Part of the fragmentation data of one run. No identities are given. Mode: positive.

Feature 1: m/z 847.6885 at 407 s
{"mz": [184.0735, 760.5834],
 "intensity": [10, 100]}

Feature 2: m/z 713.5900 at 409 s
{"mz": [367.3358, 368.3393, 369.3551, 370.3548, 383.3284, 384.3317, 660.5463, 678.5568, 696.5593, 713.5814],
 "intensity": [71, 96, 40, 34, 81, 98, 25, 74, 49, 100]}

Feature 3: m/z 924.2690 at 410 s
{"mz": [281.0523, 297.0782, 341.0227, 355.0690, 371.1018, 429.0901, 445.1221, 503.1072, 889.2249, 924.2681],
 "intensity": [5, 3, 6, 20, 23, 20, 11, 3, 9, 100]}

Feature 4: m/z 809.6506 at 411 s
{"mz": [184.0738, 626.5210, 749.5109, 750.5095, 786.5961, 787.6048, 788.6082, 789.6114, 791.6405, 809.6491],
 "intensity": [38, 2, 1, 3, 5, 1, 1, 1, 1, 100]}

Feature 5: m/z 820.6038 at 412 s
{"mz": [184.0736, 185.0761, 786.6012, 787.6069, 788.6125, 810.6007, 811.6050, 812.6078, 813.6106],
 "intensity": [35, 5, 8, 7, 3, 50, 100, 82, 28]}

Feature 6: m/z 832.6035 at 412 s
{"mz": [146.9825, 184.0737, 627.5305, 649.5139, 773.5073, 810.5999, 811.6021, 812.6169],
 "intensity": [4, 13, 7, 91, 100, 20, 21, 4]}

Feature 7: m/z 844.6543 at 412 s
{"mz": [184.0735, 786.6006, 844.6509],
 "intensity": [11, 100, 21]}

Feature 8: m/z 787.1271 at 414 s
{"mz": [86.0983, 125.0003, 184.0736, 184.9623, 185.0761, 524.3707, 784.0743, 785.0700],
 "intensity": [4, 9, 100, 2, 12, 3, 5, 4]}

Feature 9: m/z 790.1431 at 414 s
{"mz": [125.0001, 184.0736, 185.0768, 186.0777, 187.0806, 776.6112, 786.6030, 787.6025],
 "intensity": [4, 100, 41, 28, 5, 5, 9, 9]}

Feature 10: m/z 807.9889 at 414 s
{"mz": [184.0737, 185.0764, 786.6016, 787.6051, 788.6088],
 "intensity": [39, 5, 91, 100, 26]}

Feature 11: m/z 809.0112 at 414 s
{"mz": [184.0734, 185.0773, 603.5350, 625.5158, 749.5106, 786.6000, 787.6041, 788.6071, 789.6094, 790.6155],
 "intensity": [75, 11, 7, 34, 40, 47, 100, 92, 45, 8]}

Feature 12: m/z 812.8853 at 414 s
{"mz": [124.9999, 184.0735, 185.0766, 186.0779, 809.9963],
 "intensity": [5, 100, 41, 17, 11]}

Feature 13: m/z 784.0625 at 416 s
{"mz": [184.0729, 185.0764, 369.3504, 398.3895, 748.5831, 749.5355, 759.5881, 761.6100, 763.5895, 765.6232],
 "intensity": [100, 4, 29, 4, 7, 3, 7, 3, 4, 6]}

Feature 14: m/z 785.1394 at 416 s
{"mz": [184.0737, 185.0772, 369.3481, 370.3563, 502.3098, 760.5879, 760.6099, 761.5828, 782.5714, 783.5708],
 "intensity": [100, 7, 53, 26, 5, 4, 4, 7, 16, 10]}

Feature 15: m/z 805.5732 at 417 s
{"mz": [184.0748, 502.3298, 506.3608, 603.5367, 663.4416, 765.4793, 786.6044, 787.6025, 788.6096, 805.5750],
 "intensity": [3, 10, 9, 4, 4, 2, 3, 8, 2, 100]}

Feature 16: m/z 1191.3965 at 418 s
{"mz": [184.0735, 786.6020, 787.6044, 788.6074, 808.5864, 809.5862, 810.6000, 811.6105, 1191.3905],
 "intensity": [7, 100, 20, 2, 6, 7, 51, 7, 9]}

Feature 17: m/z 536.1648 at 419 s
{"mz": [147.0679, 221.0840, 281.0508, 299.0636, 326.9640, 341.0117, 415.0373, 503.1038, 519.1359, 536.1636],
 "intensity": [8, 5, 65, 13, 8, 6, 25, 27, 21, 100]}

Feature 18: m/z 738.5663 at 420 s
{"mz": [317.2105, 367.3369, 369.3513, 370.3556, 371.3577, 385.3418, 685.5547, 703.5613, 720.5630, 721.5763],
 "intensity": [5, 28, 100, 12, 3, 4, 22, 14, 5, 4]}

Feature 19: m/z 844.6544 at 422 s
{"mz": [184.0732, 786.5992, 844.6492],
 "intensity": [11, 100, 30]}

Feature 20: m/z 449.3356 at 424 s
{"mz": [59.0624, 407.3935, 449.3348],
 "intensity": [63, 5, 100]}

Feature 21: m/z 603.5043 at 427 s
{"mz": [59.0622, 147.1197, 252.2697, 264.2688, 282.2805, 369.3530, 370.3595, 397.3807, 398.3872, 603.4965],
 "intensity": [18, 11, 14, 74, 22, 71, 40, 14, 45, 100]}

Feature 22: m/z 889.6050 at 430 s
{"mz": [219.1744, 362.1728, 524.2824, 564.3424, 581.3490, 686.3781, 742.4411, 743.4490, 799.5125, 889.6160],
 "intensity": [47, 11, 6, 9, 7, 17, 15, 18, 100, 94]}

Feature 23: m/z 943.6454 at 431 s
{"mz": [219.1730, 264.2682, 524.2761, 534.5224, 535.5257, 552.5309, 553.5373, 890.6931, 908.7084, 943.6543],
 "intensity": [20, 11, 8, 71, 100, 32, 50, 31, 43, 51]}

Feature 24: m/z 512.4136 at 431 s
{"mz": [147.1192, 234.2328, 327.1977, 369.3439, 369.3580, 370.3581, 495.3900, 512.4075],
 "intensity": [3, 4, 16, 3, 16, 100, 4, 17]}

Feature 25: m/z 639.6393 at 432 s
{"mz": [88.1125, 370.3496, 510.1887, 510.2711, 534.5223, 552.5361, 566.3573, 622.3114, 622.4144, 639.6379],
 "intensity": [35, 5, 9, 11, 22, 9, 10, 26, 21, 100]}

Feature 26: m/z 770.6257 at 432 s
{"mz": [184.0730, 317.2121, 335.2218, 369.3519, 603.4786, 617.4927, 685.5536, 703.5641, 753.5637, 762.5975],
 "intensity": [6, 4, 7, 100, 4, 3, 6, 11, 5, 7]}

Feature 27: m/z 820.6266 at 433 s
{"mz": [184.0736, 762.5999, 812.6236, 820.6252],
 "intensity": [20, 100, 2, 86]}

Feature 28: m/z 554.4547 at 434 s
{"mz": [253.2715, 264.2688, 265.2721, 266.2760, 282.2791, 283.2831, 369.3519, 518.5211, 534.5239, 536.5314],
 "intensity": [3, 20, 33, 17, 3, 5, 12, 10, 3, 100]}

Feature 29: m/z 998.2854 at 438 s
{"mz": [281.0517, 341.0187, 355.0701, 371.1016, 429.0896, 445.1219, 503.1029, 519.1429, 963.2535, 998.2853],
 "intensity": [4, 4, 16, 19, 11, 13, 6, 2, 11, 100]}

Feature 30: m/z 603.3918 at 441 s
{"mz": [88.1145, 147.1145, 161.1331, 235.1283, 235.1499, 259.2432, 369.3531, 370.3590, 385.3506, 586.4364],
 "intensity": [18, 6, 12, 19, 8, 8, 100, 75, 13, 30]}

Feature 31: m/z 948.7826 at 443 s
{"mz": [601.5174, 613.4815, 771.6107, 781.6323, 795.6398, 813.6580, 877.7269, 895.7323, 913.7318, 948.7833],
 "intensity": [11, 18, 7, 16, 20, 15, 25, 100, 46, 70]}

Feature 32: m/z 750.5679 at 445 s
{"mz": [329.1744, 347.1874, 365.1967, 369.3521, 381.3533, 383.3724, 575.5074, 715.5477, 733.5379, 750.5696],
 "intensity": [4, 5, 9, 86, 4, 2, 4, 5, 16, 100]}

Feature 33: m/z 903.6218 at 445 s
{"mz": [219.1739, 564.3408, 581.3398, 632.3313, 742.4415, 743.4547, 799.5114, 850.6981, 868.7022, 903.6223],
 "intensity": [50, 14, 10, 8, 11, 16, 83, 46, 9, 100]}

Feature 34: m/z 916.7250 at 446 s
{"mz": [277.2126, 293.2110, 589.4797, 605.4740, 625.4440, 643.4543, 863.6710, 881.6839, 899.6884, 916.7166],
 "intensity": [5, 5, 20, 19, 3, 33, 4, 66, 65, 100]}

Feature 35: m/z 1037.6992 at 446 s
{"mz": [219.1737, 566.3240, 728.4276, 784.4867, 834.4637, 890.5274, 946.5925, 1002.6501, 1020.6628, 1037.6899],
 "intensity": [52, 24, 29, 20, 27, 28, 45, 98, 45, 100]}

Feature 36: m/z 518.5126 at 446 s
{"mz": [89.0603, 133.0833, 151.0952, 280.2645, 305.2708, 333.2985, 371.3657, 421.3471, 429.3811, 518.5174],
 "intensity": [7, 7, 56, 5, 7, 12, 5, 5, 6, 100]}

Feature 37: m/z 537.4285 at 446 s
{"mz": [147.1191, 147.1271, 151.0778, 161.1348, 233.2319, 281.0474, 369.3529, 370.3569, 520.1442, 535.6619],
 "intensity": [10, 5, 14, 6, 7, 12, 100, 30, 25, 10]}

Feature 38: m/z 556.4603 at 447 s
{"mz": [147.1169, 161.1322, 244.2131, 367.3415, 369.3526, 370.3564, 371.2245, 371.3593, 539.4371, 556.4629],
 "intensity": [4, 4, 3, 3, 34, 65, 3, 100, 9, 49]}

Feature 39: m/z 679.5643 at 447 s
{"mz": [59.0641, 175.1540, 233.2222, 295.2241, 367.3316, 369.3501, 370.3577, 371.3663, 383.3323, 661.5558],
 "intensity": [7, 8, 10, 14, 10, 100, 19, 11, 10, 40]}

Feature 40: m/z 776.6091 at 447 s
{"mz": [184.0734, 369.3514, 479.3408, 503.3374, 575.5040, 741.5732, 759.5769, 776.6143],
 "intensity": [13, 3, 1, 2, 11, 2, 1, 100]}

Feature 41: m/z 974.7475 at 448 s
{"mz": [549.4860, 575.5065, 577.5209, 621.4821, 807.6459, 821.6583, 903.7353, 921.7152, 939.7018, 957.6888],
 "intensity": [12, 17, 14, 11, 11, 8, 10, 100, 46, 11]}

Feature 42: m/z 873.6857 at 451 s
{"mz": [184.0731, 575.5128, 576.5102, 786.5966, 814.6170, 815.6310, 855.7010, 856.6380, 856.6765, 873.6748],
 "intensity": [4, 2, 3, 12, 2, 22, 3, 3, 2, 100]}

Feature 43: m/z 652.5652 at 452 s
{"mz": [100.1090, 102.1284, 369.3440, 369.3592, 383.3144, 592.4557, 617.5268, 634.6219, 635.5040, 652.5574],
 "intensity": [2, 27, 4, 13, 4, 4, 3, 7, 5, 100]}

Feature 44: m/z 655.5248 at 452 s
{"mz": [184.0718, 369.3415, 369.3538, 370.3523, 573.4216, 620.5836, 638.3232, 655.5217],
 "intensity": [7, 10, 27, 29, 30, 13, 13, 100]}

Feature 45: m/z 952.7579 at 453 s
{"mz": [573.4835, 575.5078, 577.5144, 589.4725, 597.4858, 599.5078, 619.4719, 881.7020, 899.7057, 917.7201],
 "intensity": [3, 3, 3, 3, 9, 6, 4, 5, 100, 23]}

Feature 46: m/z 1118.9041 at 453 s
{"mz": [165.0912, 183.1018, 368.1740, 369.3517, 551.4460, 568.4710, 728.5782, 740.5263, 1101.8757, 1118.9048],
 "intensity": [2, 16, 2, 92, 44, 52, 2, 2, 3, 100]}

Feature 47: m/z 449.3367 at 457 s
{"mz": [59.0628, 262.2500, 410.3120, 419.3088, 419.3323, 419.8180, 449.3352],
 "intensity": [63, 10, 12, 37, 19, 19, 100]}

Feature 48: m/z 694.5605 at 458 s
{"mz": [369.3511, 383.3310, 397.2971, 421.2947, 495.2680, 551.3281, 575.5012, 579.5347, 677.5463, 694.5601],
 "intensity": [11, 20, 11, 19, 9, 6, 44, 38, 21, 100]}

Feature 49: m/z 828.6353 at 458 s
{"mz": [184.0744, 369.3534, 531.3682, 555.3707, 575.5052, 630.6218, 648.6321, 666.6415, 793.5957, 811.6072],
 "intensity": [18, 16, 8, 11, 4, 7, 46, 100, 7, 9]}

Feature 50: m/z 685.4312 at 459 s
{"mz": [147.1170, 299.2017, 317.2118, 367.3408, 369.3525, 370.3573, 383.3310, 668.4828, 668.5306, 685.4355],
 "intensity": [1, 1, 4, 2, 18, 2, 13, 2, 1, 100]}

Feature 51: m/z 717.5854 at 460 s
{"mz": [295.2253, 296.2301, 313.2383, 369.3519, 370.3556, 542.4603, 582.4962, 664.5789, 682.5850],
 "intensity": [3, 2, 2, 71, 100, 5, 7, 4, 5]}

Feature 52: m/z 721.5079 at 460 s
{"mz": [59.0630, 317.2079, 353.2311, 369.3517, 370.3552, 580.5378, 602.5273, 668.5461, 686.5583, 721.5069],
 "intensity": [7, 1, 2, 16, 17, 4, 1, 5, 3, 100]}

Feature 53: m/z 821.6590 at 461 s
{"mz": [184.0738, 530.4031, 638.5858, 761.4234, 762.5765, 762.6118, 763.5956, 779.4219, 786.6049, 821.6570],
 "intensity": [3, 2, 9, 12, 12, 2, 3, 2, 2, 100]}

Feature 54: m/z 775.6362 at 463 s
{"mz": [59.0629, 184.0725, 185.0772, 369.3480, 370.3520, 559.4139, 600.4996, 758.6009, 773.1946, 775.6349],
 "intensity": [1, 12, 2, 5, 4, 1, 1, 2, 1, 100]}

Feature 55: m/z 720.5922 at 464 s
{"mz": [299.2010, 367.3329, 369.3521, 370.3540, 575.4957, 579.5381, 667.5458, 685.5527, 703.5656, 720.5874],
 "intensity": [4, 3, 100, 4, 6, 5, 17, 9, 3, 54]}

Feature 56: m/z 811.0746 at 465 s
{"mz": [184.0725, 575.5009, 626.5861, 627.5889, 750.5779, 751.5782, 775.6436, 787.6991, 790.6028, 793.6219],
 "intensity": [56, 6, 12, 59, 16, 100, 5, 9, 8, 6]}

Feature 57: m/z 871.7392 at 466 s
{"mz": [184.0728, 652.6067, 776.5942, 811.6520, 813.6821, 871.7375],
 "intensity": [15, 2, 2, 2, 100, 16]}

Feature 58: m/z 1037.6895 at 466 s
{"mz": [219.1752, 381.2451, 672.3611, 728.4226, 834.4664, 890.5215, 933.6323, 946.5963, 1002.6715, 1037.6924],
 "intensity": [7, 5, 5, 12, 10, 4, 3, 25, 5, 100]}

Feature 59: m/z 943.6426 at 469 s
{"mz": [219.1743, 362.1713, 564.3437, 632.3328, 743.4511, 782.5109, 799.5128, 826.5347, 908.7054, 943.6533],
 "intensity": [71, 9, 14, 7, 11, 7, 48, 15, 10, 100]}

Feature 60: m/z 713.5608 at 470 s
{"mz": [327.1993, 345.2088, 367.3433, 368.3386, 369.3507, 370.3567, 678.5414, 678.5619, 695.5751, 696.5663],
 "intensity": [15, 42, 6, 11, 77, 100, 8, 9, 6, 12]}

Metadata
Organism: Rattus norvegicus
Genotype: high capacity runner
Treatment: ad libitum feeding
Material: plasma
Feeding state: Fed
Method: reversed phase LC-QTOF
Time: 52 weeks of diet
Dataset: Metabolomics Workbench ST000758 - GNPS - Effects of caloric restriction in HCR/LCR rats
